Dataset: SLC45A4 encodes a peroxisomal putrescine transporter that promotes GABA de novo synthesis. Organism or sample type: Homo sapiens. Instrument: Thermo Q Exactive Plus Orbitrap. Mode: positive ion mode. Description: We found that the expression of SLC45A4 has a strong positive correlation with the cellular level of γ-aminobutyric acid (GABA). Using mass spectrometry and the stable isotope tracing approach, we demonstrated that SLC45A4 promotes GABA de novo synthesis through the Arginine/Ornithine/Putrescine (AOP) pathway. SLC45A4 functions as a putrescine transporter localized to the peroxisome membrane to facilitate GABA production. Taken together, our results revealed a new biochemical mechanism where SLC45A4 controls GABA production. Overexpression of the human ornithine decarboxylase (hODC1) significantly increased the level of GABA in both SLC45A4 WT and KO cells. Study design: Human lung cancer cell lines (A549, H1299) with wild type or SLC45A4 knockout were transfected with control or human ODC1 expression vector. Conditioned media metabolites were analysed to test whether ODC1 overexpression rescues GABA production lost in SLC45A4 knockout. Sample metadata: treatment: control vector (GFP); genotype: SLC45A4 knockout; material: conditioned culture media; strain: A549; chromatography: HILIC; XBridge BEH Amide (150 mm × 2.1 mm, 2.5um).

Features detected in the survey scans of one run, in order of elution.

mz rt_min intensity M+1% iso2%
551.062 3.28 5.2e4 - -
499.057 3.28 4.4e4 - -
555.056 3.28 3.8e4 - -
338.050 3.28 1.5e5 - -
707.076 3.30 8.3e4 - -
336.053 3.30 7.2e4 - -
444.057 3.30 7.0e4 - -
554.057 3.30 5.8e4 - -
391.054 3.30 4.2e4 - -
393.050 3.30 3.7e4 - -
210.080 3.36 5.5e4 - -
217.979 3.37 4.1e4 - -
141.041 3.37 1.6e5 - -
184.035 3.38 4.3e4 - -
251.041 3.39 4.6e4 - -
158.067 3.39 3.9e4 - -
174.957 3.42 5.7e4 - -
158.056 3.42 8.4e4 - -
140.045 3.42 7.1e4 - -
118.061 3.42 5.2e4 - -
187.066 3.42 3.8e4 - -
250.057 3.43 9.0e4 - -
198.062 3.43 6.2e4 - -
185.129 3.43 3.8e4 - -
183.051 3.43 1.1e5 - -
718.022 3.43 1.0e5 - -
716.025 3.43 8.0e4 - -
720.019 3.43 7.8e4 - -
344.207 3.43 5.2e4 - -
178.072 3.43 3.8e4 - -
253.128 3.43 3.8e4 - -
221.078 3.44 1.4e5 - -
152.057 3.44 1.4e5 - -
284.295 3.44 4.5e4 - -
123.081 3.44 4.1e4 - -
369.223 3.44 4.1e4 - -
722.017 3.44 4.0e4 - -
714.028 3.44 3.9e4 - -
241.095 3.45 6.3e4 - -
95.024 3.45 4.6e4 - -
156.040 3.45 1.5e5 - -
113.035 3.45 7.5e4 - -
130.065 3.45 5.3e4 - -
223.046 3.45 4.6e4 - -
121.040 3.45 4.5e4 - -
186.113 3.45 3.9e4 - -
207.018 3.45 3.8e4 - -
274.201 3.46 1.1e5 - -
170.118 3.46 1.0e5 - -
182.067 3.46 9.0e4 - -
113.046 3.46 8.8e4 - -
188.128 3.46 5.9e4 - -
130.061 3.46 4.4e4 - -
256.263 3.46 5.5e4 - -
178.986 3.46 3.9e4 - -
243.064 3.47 4.8e4 - -
222.113 3.47 3.9e4 - -
297.217 3.47 1.3e5 - -
100.051 3.47 4.6e4 - -
588.959 3.49 1.7e5 - -
201.073 3.49 1.3e5 - -
157.076 3.49 7.1e4 - -
555.890 3.49 6.0e4 - -
598.915 3.49 4.7e4 - -
392.264 3.49 4.3e4 - -
478.860 3.49 4.0e4 - -
179.128 3.49 3.9e4 - -
192.123 3.49 3.9e4 - -
103.132 3.49 3.7e4 - -
184.133 3.49 3.8e4 - -
126.066 3.50 4.0e4 - -
200.128 3.50 1.0e5 - -
197.961 3.50 3.9e4 - -
474.291 3.50 3.8e4 - -
234.170 3.51 4.0e4 - -
214.943 3.53 5.9e4 - -
282.118 3.53 4.1e4 - -
82.946 3.55 7.9e4 - -
216.940 3.55 3.8e4 - -
173.916 3.55 4.0e4 - -
214.988 3.56 1.4e5 - -
619.882 3.56 1.2e5 - -
231.084 3.56 1.1e5 - -
612.942 3.56 5.5e4 - -
301.056 3.56 4.3e4 - -
588.959 3.57 1.5e5 - -
595.935 3.57 1.4e5 - -
555.890 3.57 7.0e4 - -
256.014 3.57 5.4e4 - -
478.859 3.57 4.3e4 - -
540.890 3.57 4.3e4 - -
264.144 3.57 3.8e4 - -
275.110 3.58 4.8e4 - -
338.108 3.58 4.5e4 - -
567.942 3.58 4.0e4 - -
267.144 3.65 3.9e4 - -
555.890 3.68 5.6e4 - -
478.859 3.68 4.1e4 - -
536.886 3.68 4.1e4 - -
317.208 3.68 3.8e4 - -
103.055 3.69 1.0e5 - -
354.264 3.75 4.2e4 - -
174.082 3.81 3.8e4 - -
222.005 3.86 1.5e5 - -
557.915 3.86 1.1e5 - -
577.913 3.86 9.3e4 - -
536.886 3.86 8.9e4 - -
240.028 3.86 8.1e4 - -
567.942 3.86 7.9e4 - -
577.872 3.86 7.8e4 - -
139.988 3.87 1.6e5 - -
550.915 3.87 1.2e5 - -
540.890 3.87 9.3e4 - -
586.964 3.87 5.1e4 - -
202.001 3.88 6.5e4 - -
203.995 3.88 4.8e4 - -
184.046 3.88 4.4e4 - -
202.994 3.89 1.7e5 - -
141.983 3.89 6.7e4 - -
366.139 3.89 4.5e4 - -
555.890 3.90 1.5e5 - -
580.910 3.90 1.2e5 - -
478.860 3.90 9.3e4 - -
256.014 3.90 8.7e4 - -
596.937 3.90 7.9e4 - -
495.869 3.90 7.4e4 - -
573.911 3.90 7.0e4 - -
512.895 3.90 6.5e4 - -
657.944 3.90 6.3e4 - -
617.887 3.90 5.5e4 - -
574.936 3.90 5.4e4 - -
496.304 3.90 3.8e4 - -
598.914 3.91 1.6e5 24 -
612.942 3.91 1.2e5 40 -
200.034 3.91 9.0e4 - -
595.912 3.91 7.5e4 49 -
181.015 3.91 5.1e4 - -
183.062 3.91 4.1e4 - -
482.405 3.91 3.9e4 - -
239.978 3.91 6.1e4 - -
140.068 3.92 4.4e4 - -
182.139 3.93 4.0e4 - -
240.180 3.93 4.0e4 - -
227.991 3.93 3.7e4 - -
175.001 3.94 2.0e5 - -
115.062 3.94 1.4e5 - -
176.997 3.94 8.2e4 - -
302.196 3.94 6.6e4 - -
204.994 3.94 5.8e4 - -
159.970 3.94 5.2e4 - -
488.395 3.94 4.6e4 - -
157.974 3.94 1.3e5 - -
155.076 3.94 3.8e4 - -
180.978 3.97 5.5e4 - -
258.030 3.98 4.4e4 - -
89.048 3.98 7.1e4 - -
176.066 3.98 6.0e4 - -
134.106 4.01 8.4e4 - -
119.086 4.01 5.1e4 - -
401.207 4.02 1.3e5 25 -
363.118 4.02 6.0e4 - -
358.162 4.02 4.7e4 - -
555.890 4.02 8.5e4 - -
478.860 4.02 6.2e4 - -
378.129 4.02 5.7e4 - -
593.938 4.02 4.8e4 - -
94.066 4.02 3.9e4 - -
133.099 4.03 6.7e4 - -
173.129 4.06 9.5e4 - -
111.017 4.06 3.8e4 - -
121.125 4.07 6.3e4 - -
335.181 4.07 5.5e4 - -
220.044 4.07 3.8e4 - -
332.183 4.09 3.7e4 - -
555.890 4.09 6.0e4 - -
492.317 4.12 1.2e5 - -
323.197 4.12 4.3e4 - -
250.165 4.16 4.7e4 - -
388.212 4.16 4.4e4 - -
369.223 4.16 4.2e4 - -
304.285 4.18 3.9e4 - -
415.278 4.19 4.4e4 - -
222.113 4.21 4.0e4 - -
338.108 4.22 1.1e5 - -
238.165 4.22 5.2e4 - -
157.170 4.22 4.9e4 - -
224.149 4.23 5.2e4 - -
271.115 4.23 4.0e4 - -
227.991 4.23 3.8e4 - -
496.304 4.23 4.7e4 - -
117.066 4.23 3.8e4 - -
317.209 4.24 5.8e4 - -
293.196 4.24 4.6e4 - -
191.091 4.24 4.1e4 - -
96.056 4.24 3.9e4 - -
100.051 4.24 6.5e4 - -
126.066 4.24 4.8e4 - -
209.129 4.24 4.2e4 - -
584.859 4.24 4.1e4 - -
197.968 4.25 5.7e4 - -
242.100 4.25 5.6e4 - -
598.911 4.25 4.3e4 - -
368.264 4.25 4.3e4 - -
672.408 4.25 4.2e4 - -
259.105 4.25 3.9e4 - -
128.071 4.25 3.9e4 - -
239.089 4.25 1.1e5 - -
84.056 4.25 5.2e4 - -
264.144 4.25 4.5e4 - -
168.138 4.25 4.2e4 - -
205.143 4.25 4.0e4 - -
446.260 4.25 3.9e4 - -
148.114 4.26 1.3e5 - -
180.095 4.26 3.8e4 - -
141.066 4.26 5.8e4 - -
206.129 4.26 4.4e4 - -
172.133 4.26 3.8e4 - -
400.254 4.27 4.0e4 - -
291.253 4.27 4.0e4 - -
266.160 4.27 3.9e4 - -
172.058 4.28 9.3e4 - -
262.113 4.28 6.0e4 - -
167.118 4.28 5.2e4 - -
156.102 4.28 5.6e4 - -
601.925 4.29 7.4e4 - -
643.928 4.29 6.4e4 - -
612.943 4.29 5.7e4 - -
584.896 4.29 5.5e4 - -
581.898 4.29 5.1e4 - -
595.913 4.29 5.0e4 - -
565.891 4.29 3.9e4 - -
123.117 4.29 3.9e4 - -
394.353 4.29 4.9e4 - -
225.196 4.29 4.2e4 - -
159.113 4.29 4.2e4 - -
606.871 4.30 3.8e4 - -
128.954 4.30 9.3e4 - -
86.061 4.30 6.2e4 - -
192.123 4.31 7.1e4 - -
214.253 4.31 4.3e4 - -
353.117 4.31 1.5e5 - -
120.056 4.31 5.2e4 - -
131.057 4.31 4.7e4 - -
572.892 4.31 3.8e4 - -
184.133 4.32 4.9e4 - -
300.113 4.35 5.9e4 - -
203.934 4.35 5.0e4 - -
222.149 4.35 4.2e4 - -
385.210 4.36 9.4e4 - -
402.233 4.36 6.4e4 - -
195.149 4.36 3.8e4 - -
146.081 4.36 3.7e4 - -
90.092 4.36 1.3e5 - -
198.185 4.37 5.2e4 - -
179.128 4.37 4.5e4 - -
155.076 4.38 4.4e4 - -
437.291 4.38 4.3e4 - -
191.128 4.38 3.9e4 - -
235.154 4.39 7.2e4 - -
226.144 4.39 6.7e4 - -
166.098 4.39 5.8e4 - -
121.040 4.39 4.8e4 - -
182.139 4.39 4.7e4 - -
93.022 4.39 4.5e4 - -
256.263 4.39 4.5e4 - -
123.117 4.39 4.3e4 - -
324.275 4.40 3.8e4 - -
284.185 4.41 4.3e4 - -
198.149 4.41 4.2e4 - -
202.144 4.41 5.1e4 - -
406.280 4.42 1.5e5 21 -
332.183 4.42 4.1e4 - -
139.061 4.42 1.7e5 - -
393.298 4.42 1.4e5 - -
221.139 4.42 8.8e4 - -
192.138 4.42 5.4e4 - -
130.061 4.43 5.3e4 - -
120.102 4.43 3.8e4 - -
115.095 4.43 3.8e4 - -
111.067 4.44 7.9e4 - -
441.297 4.44 5.1e4 - -
306.264 4.44 4.9e4 - -
253.191 4.44 3.9e4 - -
358.207 4.44 1.2e5 - -
474.249 4.44 6.4e4 - -
474.291 4.44 5.7e4 - -
264.253 4.44 4.8e4 - -
523.862 4.45 1.9e5 - -
586.907 4.45 1.9e5 - -
569.880 4.45 1.7e5 - -
538.897 4.45 1.4e5 - -
399.178 4.45 1.3e5 - -
206.139 4.45 9.1e4 - -
550.874 4.45 8.4e4 - -
512.859 4.45 8.2e4 - -
572.892 4.45 8.0e4 - -
363.117 4.45 5.7e4 - -
524.881 4.45 5.4e4 - -
529.885 4.45 5.4e4 - -
509.846 4.45 4.7e4 - -
643.928 4.45 4.5e4 - -
446.217 4.45 4.4e4 - -
131.057 4.45 3.9e4 - -
672.409 4.45 3.7e4 - -
392.264 4.45 1.1e5 42 -
207.159 4.45 8.3e4 - -
194.147 4.45 5.2e4 - -
408.223 4.45 3.7e4 - -
415.278 4.46 4.1e4 - -
217.107 4.46 1.5e5 - -
224.186 4.46 5.9e4 - -
267.172 4.46 4.9e4 - -
230.175 4.46 4.1e4 - -
322.186 4.46 3.9e4 - -
222.170 4.46 3.8e4 - -
378.129 4.48 5.1e4 - -
219.110 4.48 9.1e4 - -
188.128 4.48 4.8e4 - -
158.190 4.48 4.6e4 - -
227.175 4.48 4.0e4 - -
167.013 4.49 8.3e4 - -
205.033 4.49 5.7e4 - -
103.132 4.49 5.3e4 - -
179.118 4.49 4.6e4 - -
174.149 4.49 4.0e4 - -
156.088 4.49 9.5e4 - -
152.203 4.50 9.3e4 - -
203.223 4.50 8.8e4 - -
176.066 4.50 5.5e4 - -
115.076 4.50 5.1e4 - -
157.083 4.50 4.6e4 - -
586.907 4.52 1.7e5 - -
569.880 4.52 1.7e5 - -
207.124 4.52 4.4e4 - -
168.138 4.52 3.8e4 - -
243.064 4.52 3.7e4 - -
538.897 4.52 1.7e5 - -
252.171 4.52 6.7e4 - -
512.859 4.52 6.0e4 - -
252.181 4.52 4.6e4 - -
204.102 4.52 4.5e4 - -
167.107 4.52 4.4e4 - -
172.097 4.52 4.2e4 - -
195.149 4.52 4.1e4 - -
155.076 4.52 3.8e4 - -
134.106 4.53 8.1e4 - -
247.227 4.53 4.5e4 - -
541.891 4.54 1.6e5 - -
244.998 4.54 4.4e4 - -
392.288 4.54 4.2e4 - -
213.160 4.54 4.0e4 - -
256.154 4.54 3.8e4 - -
245.095 4.55 6.9e4 - -
186.113 4.55 5.0e4 - -
174.113 4.55 4.7e4 - -
240.131 4.55 3.7e4 - -
135.003 4.55 7.8e4 - -
220.044 4.55 4.4e4 - -
123.081 4.55 4.2e4 - -
415.278 4.56 4.4e4 - -
253.128 4.56 2.0e5 - -
158.118 4.56 7.7e4 - -
588.959 4.56 6.5e4 - -
570.940 4.56 4.8e4 - -
363.228 4.56 4.0e4 - -
146.081 4.56 3.8e4 - -
323.197 4.57 3.9e4 - -
337.112 4.57 1.2e5 - -
181.134 4.58 4.7e4 - -
278.211 4.58 3.8e4 - -
183.113 4.59 3.8e4 - -
379.070 4.60 9.8e4 - -
88.040 4.60 5.3e4 - -
267.144 4.60 4.5e4 - -
183.077 4.61 4.8e4 - -
185.129 4.61 4.8e4 - -
172.097 4.61 5.1e4 - -
322.213 4.61 4.3e4 - -
598.911 4.62 4.7e4 - -
289.101 4.62 4.1e4 - -
96.056 4.62 3.8e4 - -
191.091 4.64 4.4e4 - -
322.186 4.64 3.7e4 - -
160.097 4.65 4.5e4 - -
301.055 4.67 3.9e4 - -
225.196 4.67 4.1e4 - -
576.910 4.68 1.6e5 - -
564.890 4.68 1.5e5 - -
588.959 4.68 1.2e5 - -
595.935 4.68 1.2e5 - -
95.024 4.68 4.4e4 - -
341.252 4.68 4.3e4 - -
267.172 4.69 3.7e4 - -
80.948 4.69 3.7e4 - -
151.062 4.71 1.9e5 - -
262.113 4.71 4.1e4 - -
496.304 4.71 4.8e4 - -
317.209 4.71 4.2e4 - -
482.405 4.71 4.1e4 - -
200.034 4.71 3.7e4 - -
